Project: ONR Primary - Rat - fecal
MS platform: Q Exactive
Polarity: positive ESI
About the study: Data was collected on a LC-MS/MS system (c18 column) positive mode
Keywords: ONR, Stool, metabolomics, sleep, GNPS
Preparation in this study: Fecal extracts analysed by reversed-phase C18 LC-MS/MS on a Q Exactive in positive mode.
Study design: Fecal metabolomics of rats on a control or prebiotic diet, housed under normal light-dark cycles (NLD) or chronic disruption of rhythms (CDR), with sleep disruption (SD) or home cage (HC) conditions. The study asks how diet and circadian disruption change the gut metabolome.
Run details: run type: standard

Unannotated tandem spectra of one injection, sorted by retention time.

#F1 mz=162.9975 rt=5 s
mass 139.982 i 10000, mass 84.960 i 9062, mass 116.966 i 3464, mass 80.945 i 3147, mass 102.970 i 1045, mass 138.986 i 501, mass 140.981 i 422, mass 104.065 i 411, mass 65.098 i 399, mass 55.919 i 345

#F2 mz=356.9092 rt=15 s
mass 90.977 i 10000, mass 220.935 i 5200, mass 288.921 i 1024, mass 320.858 i 690, mass 270.138 i 585, mass 70.102 i 535

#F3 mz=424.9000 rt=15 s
mass 90.977 i 10000, mass 220.935 i 6548, mass 288.921 i 3679, mass 161.850 i 522, mass 308.053 i 487, mass 236.012 i 484, mass 256.058 i 462, mass 210.240 i 458

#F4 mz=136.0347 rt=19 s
mass 122.019 i 10000, mass 113.019 i 3342, mass 136.035 i 2898, mass 84.960 i 2427, mass 99.003 i 1458, mass 117.960 i 813, mass 97.007 i 812, mass 76.933 i 762, mass 104.963 i 750, mass 72.937 i 632, mass 90.948 i 331, mass 102.970 i 308, mass 70.942 i 294, mass 104.009 i 264, mass 121.966 i 247, mass 111.969 i 243, mass 56.965 i 201

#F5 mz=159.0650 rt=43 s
mass 113.964 i 10000, mass 72.937 i 6689, mass 90.948 i 4580, mass 131.974 i 3945, mass 128.951 i 2737, mass 55.935 i 2277, mass 57.034 i 2104, mass 135.946 i 1929, mass 117.960 i 1541, mass 125.961 i 1425, mass 146.961 i 1346, mass 159.065 i 1168, mass 141.959 i 1036, mass 153.956 i 880, mass 108.958 i 867, mass 148.977 i 827, mass 56.943 i 819, mass 130.966 i 740

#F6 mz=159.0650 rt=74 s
mass 113.964 i 10000, mass 72.937 i 7529, mass 90.948 i 4365, mass 131.974 i 3704, mass 55.935 i 3044, mass 128.951 i 2925, mass 57.034 i 2390, mass 159.065 i 1930, mass 117.959 i 1620, mass 146.961 i 1581, mass 135.945 i 1509, mass 125.961 i 1415, mass 141.958 i 1150, mass 148.977 i 852, mass 108.958 i 814, mass 153.956 i 550, mass 56.943 i 518, mass 107.950 i 496

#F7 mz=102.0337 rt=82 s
mass 84.960 i 10000, mass 56.965 i 2196, mass 71.952 i 1453, mass 97.008 i 949, mass 74.060 i 880, mass 85.029 i 417, mass 61.029 i 240, mass 60.045 i 210

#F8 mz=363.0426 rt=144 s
mass 353.059 i 10000, mass 335.047 i 4692, mass 363.043 i 3972, mass 208.039 i 2671, mass 323.055 i 911, mass 84.960 i 818, mass 185.800 i 560

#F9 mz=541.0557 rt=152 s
mass 156.011 i 10000, mass 271.032 i 5347, mass 108.044 i 2649, mass 497.337 i 668, mass 357.680 i 585, mass 473.442 i 567, mass 531.069 i 559, mass 307.898 i 545, mass 166.807 i 542, mass 342.371 i 531, mass 146.869 i 509, mass 52.045 i 461, mass 119.157 i 450, mass 87.104 i 443

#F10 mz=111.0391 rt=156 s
mass 70.942 i 10000, mass 87.004 i 9390, mass 88.952 i 3438, mass 88.004 i 3364, mass 68.050 i 2384, mass 70.958 i 1406, mass 89.002 i 1255, mass 94.029 i 1187, mass 77.999 i 1171, mass 88.023 i 1145, mass 97.009 i 1089, mass 88.969 i 784, mass 82.037 i 612, mass 105.003 i 554, mass 62.956 i 479

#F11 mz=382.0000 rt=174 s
mass 358.989 i 10000, mass 377.000 i 1194, mass 340.980 i 1137, mass 359.995 i 695, mass 302.902 i 615, mass 108.044 i 602, mass 217.758 i 543, mass 114.083 i 490

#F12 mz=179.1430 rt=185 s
mass 56.965 i 10000, mass 179.143 i 7603, mass 97.991 i 4675, mass 116.002 i 3794, mass 155.974 i 1744, mass 119.049 i 1586, mass 134.012 i 1345, mass 113.964 i 974, mass 131.974 i 536, mass 72.938 i 342, mass 58.066 i 335, mass 147.044 i 335, mass 91.054 i 280, mass 133.064 i 253, mass 142.968 i 224, mass 160.169 i 210

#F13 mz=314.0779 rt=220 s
mass 156.077 i 10000, mass 158.007 i 6829, mass 108.044 i 5394, mass 314.080 i 3711, mass 157.081 i 2197, mass 245.103 i 2046, mass 109.048 i 1244, mass 158.082 i 1130, mass 156.011 i 1119, mass 159.010 i 1098, mass 220.018 i 1034, mass 68.050 i 983, mass 157.015 i 859, mass 246.106 i 661, mass 155.069 i 623, mass 92.049 i 541, mass 247.108 i 528, mass 154.061 i 511

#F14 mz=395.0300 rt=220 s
mass 385.049 i 10000, mass 367.038 i 8525, mass 355.045 i 1995, mass 370.025 i 1515, mass 368.041 i 591, mass 349.028 i 579, mass 306.063 i 480, mass 182.839 i 405, mass 154.038 i 363, mass 79.046 i 356

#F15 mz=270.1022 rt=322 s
mass 270.102 i 10000, mass 213.110 i 3409, mass 185.115 i 1440, mass 212.107 i 767, mass 214.113 i 762, mass 184.112 i 471, mass 241.105 i 286, mass 186.119 i 215

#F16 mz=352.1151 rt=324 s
mass 334.103 i 10000, mass 141.123 i 1205, mass 78.882 i 1106

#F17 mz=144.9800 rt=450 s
mass 121.966 i 10000, mass 62.929 i 1852, mass 103.956 i 1240, mass 144.982 i 493, mass 120.965 i 244

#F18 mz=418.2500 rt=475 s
mass 403.224 i 10000, mass 418.248 i 8955, mass 404.227 i 976, mass 343.978 i 566, mass 93.943 i 494, mass 64.978 i 471, mass 67.047 i 451

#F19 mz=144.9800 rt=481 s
mass 121.966 i 10000, mass 62.929 i 1869, mass 103.955 i 1213, mass 144.982 i 500

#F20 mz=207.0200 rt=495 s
mass 115.964 i 10000, mass 133.975 i 3274, mass 184.002 i 1157, mass 165.991 i 707, mass 156.990 i 484, mass 116.972 i 374

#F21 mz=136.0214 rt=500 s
mass 136.022 i 10000, mass 109.076 i 313

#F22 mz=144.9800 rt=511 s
mass 121.966 i 10000, mass 62.929 i 1923, mass 103.955 i 1218, mass 144.982 i 569

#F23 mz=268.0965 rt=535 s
mass 90.977 i 10000, mass 268.097 i 5923, mass 158.964 i 2937, mass 185.890 i 656, mass 118.094 i 572, mass 77.942 i 420

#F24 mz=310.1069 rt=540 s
mass 310.107 i 10000, mass 184.889 i 9565, mass 282.076 i 3127, mass 238.087 i 2179, mass 90.977 i 953, mass 242.848 i 892, mass 244.128 i 501, mass 294.958 i 472, mass 93.872 i 409

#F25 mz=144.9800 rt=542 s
mass 121.966 i 10000, mass 62.929 i 1932, mass 103.956 i 1196, mass 144.982 i 592

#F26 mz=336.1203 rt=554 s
mass 336.120 i 10000, mass 64.978 i 6997, mass 90.977 i 6846, mass 158.964 i 3047, mass 200.952 i 1025, mass 93.113 i 817, mass 89.907 i 658, mass 181.094 i 630, mass 194.873 i 591

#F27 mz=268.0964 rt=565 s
mass 90.977 i 10000, mass 268.097 i 6338, mass 158.964 i 3369, mass 73.029 i 632, mass 131.889 i 538, mass 81.951 i 505, mass 130.885 i 496, mass 90.924 i 494, mass 138.029 i 450, mass 74.079 i 396

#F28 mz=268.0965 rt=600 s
mass 90.977 i 10000, mass 268.097 i 2791, mass 158.964 i 2399, mass 73.029 i 428, mass 132.987 i 425, mass 154.167 i 309, mass 82.966 i 300, mass 148.055 i 284

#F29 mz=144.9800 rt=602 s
mass 121.966 i 10000, mass 62.929 i 1715, mass 103.955 i 1204, mass 144.982 i 512

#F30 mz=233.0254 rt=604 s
mass 104.008 i 10000, mass 87.977 i 5254, mass 147.014 i 2390, mass 187.884 i 1107, mass 197.088 i 648, mass 99.002 i 628, mass 59.029 i 580, mass 85.086 i 543, mass 75.046 i 521, mass 67.087 i 475
